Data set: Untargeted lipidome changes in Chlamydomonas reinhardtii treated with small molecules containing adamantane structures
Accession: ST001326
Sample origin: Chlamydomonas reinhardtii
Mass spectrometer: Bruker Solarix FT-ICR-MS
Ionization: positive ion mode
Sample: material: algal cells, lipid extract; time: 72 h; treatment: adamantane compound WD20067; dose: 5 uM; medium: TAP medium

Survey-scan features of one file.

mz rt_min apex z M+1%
1087.447 23.70 2.7e6 - -
754.581 23.71 5.3e6 - -
756.522 23.71 4.5e6 - -
377.303 23.71 4.5e6 - -
1789.741 23.71 4.1e6 - -
934.305 23.71 3.9e6 1 55
951.530 23.71 2.5e6 1 95
311.542 23.71 2.3e6 - -
1087.401 23.72 3.5e6 - -
311.864 23.72 2.6e6 - -
311.555 23.72 2.3e6 - -
750.542 23.72 2.0e6 - -
489.265 23.73 3.4e6 2 70
311.538 23.73 2.7e6 3 55
233.656 23.74 2.9e6 - -
939.537 23.74 2.2e6 - -
467.358 23.75 5.3e6 2 48
311.530 23.75 4.7e6 - -
1851.155 23.75 4.3e6 1 115
233.652 23.75 2.8e6 - -
939.574 23.75 2.5e6 1 54
311.582 23.75 2.5e6 3 49
1810.054 23.77 1.1e7 1 128
978.494 23.77 1.1e7 1 77
467.317 23.77 7.9e6 2 53
1932.271 23.77 5.3e6 - -
311.546 23.77 3.7e6 3 49
893.633 23.77 2.7e6 - -
2002.954 23.77 2.2e6 - -
937.587 23.78 5.2e6 - -
1809.414 23.78 3.3e6 1 127
796.549 23.78 2.7e6 - -
1811.887 23.79 6.8e6 1 61
740.523 23.79 4.9e6 1 42
1657.053 23.79 2.8e6 1 89
1002.639 23.79 2.4e6 - -
1936.440 23.80 5.9e6 - -
1851.008 23.80 4.7e6 1 110
1089.531 23.81 3.6e6 - -
960.637 23.81 2.6e6 1 61
